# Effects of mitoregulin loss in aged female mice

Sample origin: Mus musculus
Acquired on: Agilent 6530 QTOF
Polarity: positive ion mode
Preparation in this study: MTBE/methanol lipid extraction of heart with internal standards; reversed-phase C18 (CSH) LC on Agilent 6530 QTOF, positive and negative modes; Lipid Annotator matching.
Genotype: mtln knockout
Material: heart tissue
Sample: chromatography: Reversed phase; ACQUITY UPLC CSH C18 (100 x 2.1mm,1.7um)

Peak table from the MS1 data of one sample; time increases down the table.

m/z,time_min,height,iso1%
390.276,3.21,4.0e3,30
358.358,3.21,3.1e3,28
226.180,3.22,4.9e3,-
780.977,3.22,3.2e3,97
446.310,3.22,1.8e3,-
225.207,3.22,1.7e3,-
228.195,3.23,1.3e4,16
673.438,3.23,3.8e3,-
484.361,3.23,3.2e3,-
485.359,3.23,1.8e3,-
485.366,3.24,1.7e3,-
716.356,3.29,7.4e3,49
649.432,3.29,1.7e3,-
540.436,3.30,3.3e3,-
496.419,3.30,2.7e3,31
649.419,3.33,1.8e3,-
635.421,3.34,3.0e3,-
200.164,3.35,1.4e4,11
464.410,3.35,7.3e3,29
198.149,3.35,5.7e3,-
426.374,3.35,2.4e3,-
216.159,3.35,1.8e3,-
576.332,3.36,8.2e3,39
630.379,3.36,5.7e3,46
452.395,3.36,3.0e3,-
648.392,3.36,2.4e3,-
604.364,3.37,1.8e4,39
634.421,3.37,1.1e4,-
1078.567,3.37,5.4e3,72
397.204,3.37,3.1e3,-
646.415,3.37,1.9e3,64
300.289,3.40,5.5e3,24
507.330,3.40,1.9e3,51
104.133,3.41,2.6e3,-
555.335,3.41,1.7e3,-
616.052,3.43,2.3e4,109
228.195,3.43,1.4e4,15
244.191,3.43,6.2e3,20
462.542,3.43,5.7e3,-
250.177,3.43,4.8e3,21
831.487,3.43,3.2e3,103
266.168,3.43,1.9e3,-
923.573,3.45,1.4e4,100
462.291,3.45,5.5e3,67
226.179,3.45,5.3e3,-
554.681,3.46,2.4e3,110
221.172,3.46,2.4e3,-
446.306,3.46,1.8e3,42
651.491,3.47,2.1e3,41
426.364,3.48,1.8e3,-
568.439,3.48,1.8e3,-
562.327,3.49,1.0e4,-
104.107,3.49,4.3e3,-
614.341,3.49,3.3e3,42
1069.714,3.49,3.3e3,59
104.130,3.49,3.1e3,-
1047.735,3.49,3.0e3,60
408.366,3.49,2.7e3,-
530.380,3.50,6.2e3,-
453.206,3.50,4.9e3,31
564.340,3.50,1.8e3,-
572.486,3.50,1.7e3,41
390.281,3.52,3.3e3,33
355.366,3.52,1.9e3,-
598.374,3.54,1.9e3,-
198.149,3.55,8.3e3,22
459.415,3.55,7.4e3,32
737.564,3.55,7.1e3,46
193.143,3.55,5.5e3,-
476.321,3.55,5.4e3,-
715.584,3.55,3.8e3,46
135.117,3.55,3.2e3,-
507.332,3.55,2.2e3,40
731.590,3.55,1.8e3,44
445.400,3.56,1.5e4,29
216.159,3.56,1.5e4,15
396.251,3.56,1.3e4,21
403.352,3.56,8.5e3,25
457.400,3.56,5.0e3,-
183.138,3.56,3.4e3,-
238.138,3.56,2.7e3,-
334.272,3.56,2.4e3,-
402.333,3.56,2.2e3,-
163.112,3.56,2.1e3,-
183.137,3.58,3.3e3,-
720.449,3.58,2.5e3,-
431.382,3.58,2.4e3,-
505.324,3.58,2.1e3,-
480.388,3.58,2.0e3,-
181.124,3.58,1.8e3,-
382.368,3.59,2.2e4,24
1183.712,3.59,9.1e3,69
395.245,3.59,6.4e3,66
574.371,3.60,3.1e3,68
361.232,3.60,3.1e3,-
493.317,3.60,2.0e3,48
436.361,3.60,1.9e3,-
378.333,3.61,2.1e3,-
405.286,3.62,3.5e3,-
326.304,3.62,3.3e3,-
338.341,3.62,2.8e3,-
705.768,3.62,2.2e3,80
427.303,3.63,1.2e4,-
256.263,3.63,1.2e4,17
356.351,3.63,5.8e3,26
748.955,3.63,3.6e3,76
221.113,3.63,3.1e3,-
720.783,3.63,2.8e3,75
422.348,3.63,2.8e3,31
518.392,3.63,2.2e3,-
708.955,3.65,1.8e4,83
497.288,3.65,1.7e4,32
381.298,3.65,1.5e4,24
504.388,3.65,1.3e4,-
560.451,3.65,1.1e4,36
399.310,3.65,7.8e3,-
465.336,3.65,7.0e3,-
558.436,3.65,6.0e3,43
503.357,3.65,3.6e3,-
532.417,3.65,3.1e3,44
472.973,3.65,2.9e3,101
454.323,3.65,2.7e3,-
400.323,3.65,2.3e3,-
598.396,3.65,2.1e3,-
466.349,3.65,1.9e3,-
499.640,3.65,1.9e3,76
490.376,3.65,1.9e3,-
462.303,3.65,1.8e3,-
505.381,3.66,3.9e3,-
550.374,3.66,2.3e3,-
1416.896,3.66,2.1e3,77
531.674,3.66,1.9e3,-
465.214,3.66,1.7e3,-
525.689,3.67,2.6e3,-
608.391,3.67,2.0e3,45
117.054,3.67,1.9e3,-
1117.609,3.68,8.2e3,63
682.366,3.68,8.1e3,31
441.436,3.68,4.3e3,-
658.420,3.68,2.3e3,-
1360.705,3.68,2.1e3,-
644.418,3.68,1.8e3,-
637.306,3.69,1.4e4,38
675.262,3.69,4.4e3,36
736.411,3.69,4.2e3,45
588.363,3.69,2.9e3,-
454.387,3.72,8.3e3,35
476.070,3.72,4.9e3,83
532.009,3.72,1.8e3,-
634.758,3.73,8.6e3,-
546.687,3.74,9.9e3,54
803.008,3.74,7.9e3,115
535.675,3.74,6.4e3,93
430.387,3.74,3.8e3,-
410.269,3.74,2.9e3,-
487.330,3.74,1.9e3,-
306.204,3.74,1.9e3,-
283.264,3.75,2.3e4,21
546.020,3.75,1.1e4,49
343.285,3.75,1.0e4,27
818.525,3.75,9.0e3,102
265.253,3.75,3.0e3,-
409.767,3.75,2.5e3,-
619.747,3.75,2.0e3,-
434.273,3.75,1.7e3,-
500.275,3.77,6.2e3,60
679.420,3.77,3.4e3,-
349.290,3.77,2.1e3,-
814.500,3.77,1.9e3,-
695.394,3.77,1.7e3,-
555.377,3.77,1.7e3,-
692.427,3.77,1.7e3,-
674.462,3.78,4.4e3,39
999.535,3.78,2.7e3,62
556.393,3.78,1.8e3,-
431.338,3.79,1.1e4,37
413.328,3.79,9.1e3,35
469.294,3.79,8.0e3,31
437.345,3.79,4.5e3,32
806.647,3.79,3.1e3,59
410.019,3.79,2.2e3,-
583.126,3.79,1.7e3,-
635.092,3.80,5.6e3,-
437.348,3.80,4.0e3,36
476.821,3.80,2.0e3,-
555.371,3.80,1.7e3,-
392.295,3.81,5.2e3,34
395.363,3.81,2.9e3,-
588.378,3.81,2.7e3,-
758.459,3.81,2.0e3,125
535.855,3.81,1.8e3,-
455.457,3.82,1.6e4,31
700.406,3.82,8.4e3,45
212.200,3.82,5.8e3,-
356.349,3.82,5.6e3,20
563.552,3.82,5.6e3,-
317.145,3.82,2.5e3,-
770.486,3.82,2.2e3,47
405.778,3.82,2.0e3,-
541.361,3.82,2.0e3,-
394.284,3.82,1.9e3,-
649.100,3.82,1.8e3,141
620.411,3.82,1.8e3,-
569.354,3.82,1.8e3,-
239.220,3.82,1.7e3,-
360.346,3.84,3.5e3,-
635.424,3.84,3.2e3,-
729.647,3.84,2.8e3,60
261.131,3.84,2.5e3,-
427.425,3.84,2.4e3,-
541.050,3.84,2.2e3,-
399.393,3.85,4.3e3,-
263.179,3.85,3.7e3,-
729.485,3.85,3.7e3,-
805.972,3.86,2.6e3,107
537.650,3.86,1.9e3,82
270.278,3.86,1.8e3,-
330.336,3.87,3.5e3,-
636.422,3.87,2.0e3,-
313.273,3.88,4.3e3,-
394.289,3.88,2.8e3,-
881.560,3.88,2.5e3,-
691.529,3.88,2.4e3,-
768.511,3.88,2.2e3,-
685.447,3.88,2.0e3,-
331.284,3.90,2.3e4,21
353.267,3.90,1.9e4,-
683.543,3.90,1.5e4,42
437.194,3.90,1.4e4,26
348.310,3.90,1.1e4,-
467.336,3.90,4.0e3,-
366.335,3.90,3.3e3,-
1008.649,3.90,3.3e3,31
951.130,3.90,3.2e3,112
140.068,3.90,2.6e3,-
462.387,3.90,2.3e3,-
686.567,3.90,2.0e3,-
714.472,3.90,2.0e3,-
1149.734,3.90,1.8e3,96
420.334,3.90,1.8e3,-
496.341,3.90,1.7e3,-
531.277,3.91,1.7e4,37
553.256,3.91,5.3e3,41
641.419,3.91,2.9e3,-
686.459,3.91,1.9e3,-
466.334,3.91,1.9e3,-
767.493,3.92,6.0e3,-
388.320,3.92,2.7e3,-
488.308,3.92,2.3e3,-
533.298,3.92,1.7e3,-
882.063,3.92,1.7e3,-
538.386,3.93,9.9e3,36
358.366,3.93,4.3e3,-
422.396,3.93,4.3e3,-
380.351,3.93,3.3e3,-
1150.238,3.93,2.3e3,75
269.282,3.93,2.1e3,-
363.256,3.93,2.0e3,-
402.336,3.93,1.8e3,-
437.895,3.93,1.8e3,-
496.417,3.93,1.8e3,-
880.557,3.94,2.7e3,87
643.757,3.94,2.4e3,-
620.082,3.94,2.3e3,-
942.583,3.94,2.1e3,64
547.617,3.94,2.0e3,-
555.040,3.94,2.0e3,-
515.335,3.94,1.8e3,-
686.784,3.94,1.8e3,126
504.388,3.95,1.2e4,-
547.114,3.95,6.3e3,-
575.624,3.95,6.1e3,43
597.392,3.95,5.6e3,46
405.277,3.95,4.0e3,-
728.816,3.95,3.9e3,-
514.321,3.95,2.7e3,-
452.394,3.95,2.2e3,-
536.355,3.95,2.1e3,-
434.279,3.95,1.8e3,-
471.796,3.95,1.7e3,-
389.256,3.95,1.7e3,-
766.827,3.97,4.8e3,136
505.384,3.97,3.9e3,29
549.352,3.97,3.7e3,47
587.707,3.97,3.2e3,-
767.830,3.97,2.9e3,-
649.733,3.97,2.6e3,-
973.588,3.97,2.2e3,-
308.294,3.98,1.4e4,23
575.372,3.98,5.1e3,97
460.277,3.98,3.3e3,-
644.091,3.98,2.7e3,84
512.343,3.98,2.0e3,-
351.253,3.98,1.9e3,-
442.300,3.98,1.9e3,-
541.050,3.98,1.8e3,-
460.700,3.98,1.7e3,-
619.499,3.98,1.7e3,-
256.226,3.99,1.6e4,18
375.247,3.99,3.7e3,36
254.210,3.99,3.7e3,-
682.440,3.99,3.2e3,-
729.815,3.99,2.2e3,-
512.337,3.99,2.1e3,-
553.366,4.00,8.6e3,46
546.865,4.00,4.3e3,-
554.175,4.00,2.8e3,58
517.338,4.00,2.2e3,-
729.151,4.01,4.7e3,-
298.274,4.01,1.7e3,-
777.654,4.03,2.1e4,51
629.509,4.03,1.0e4,40
430.365,4.03,8.3e3,-
392.334,4.03,8.2e3,31
445.392,4.03,7.3e3,-
486.435,4.03,6.9e3,-
476.320,4.03,6.2e3,-
406.295,4.03,4.8e3,31
822.512,4.03,4.5e3,-
444.379,4.03,4.2e3,-
823.529,4.03,3.8e3,-
242.175,4.03,3.8e3,-
234.203,4.03,3.7e3,-
352.320,4.03,3.4e3,-
151.144,4.03,2.3e3,-
240.151,4.03,2.2e3,-
147.116,4.03,2.0e3,-
243.182,4.03,1.9e3,-
386.327,4.04,1.8e4,26
175.148,4.04,1.8e4,14
191.143,4.04,1.3e4,23
198.185,4.04,1.3e4,18
173.132,4.04,1.2e4,16
368.316,4.04,1.2e4,28
210.179,4.04,6.3e3,-
402.325,4.04,5.7e3,30
109.101,4.04,5.6e3,-
163.148,4.04,5.5e3,-
417.368,4.04,4.2e3,34
286.238,4.04,2.8e3,-
107.085,4.04,2.6e3,-
114.091,4.04,2.2e3,-
800.524,4.04,2.2e3,60
170.153,4.04,2.1e3,-
111.081,4.04,2.0e3,-
149.131,4.04,1.9e3,-
121.101,4.04,1.8e3,-
490.447,4.04,1.7e3,-
129.093,4.04,1.7e3,-
333.236,4.05,2.2e4,20
521.291,4.05,1.8e4,30
523.308,4.05,1.7e4,-
588.441,4.05,5.9e3,35
1065.160,4.05,4.1e3,138
602.461,4.05,3.5e3,-
485.325,4.05,3.5e3,-
194.157,4.05,3.4e3,-
718.552,4.05,3.2e3,55
113.106,4.05,2.0e3,-
649.429,4.05,1.9e3,-
466.425,4.06,2.0e4,33
710.779,4.06,1.7e4,12
711.113,4.06,1.0e4,-
533.336,4.06,7.2e3,38
533.086,4.06,6.1e3,79
261.141,4.06,4.3e3,-
555.503,4.06,2.2e3,-
495.330,4.06,1.9e3,-
221.111,4.07,4.6e3,-
725.468,4.07,3.1e3,-
739.454,4.07,3.0e3,-
1050.652,4.08,1.9e4,63
609.274,4.08,1.6e4,32
1072.634,4.08,9.6e3,59
665.335,4.08,9.1e3,39
738.430,4.08,5.6e3,-
460.273,4.08,2.9e3,-
488.305,4.08,2.1e3,-
724.411,4.08,1.9e3,-
782.482,4.08,1.9e3,-
780.471,4.08,1.8e3,-
553.212,4.10,1.5e4,29
687.318,4.10,1.4e4,45
967.457,4.10,4.5e3,47
981.472,4.10,4.5e3,-
764.441,4.10,4.3e3,46
703.291,4.10,3.5e3,-
546.359,4.10,3.4e3,-
611.386,4.10,1.7e3,89
256.227,4.11,1.8e4,16
465.314,4.11,1.8e4,29
272.223,4.11,6.6e3,-
254.211,4.11,5.6e3,-
278.210,4.11,2.0e3,-
483.240,4.11,1.9e3,-
611.635,4.11,1.8e3,-
384.316,4.12,3.8e3,-
525.363,4.12,2.4e3,-
572.352,4.12,2.2e3,-
618.160,4.12,2.0e3,-
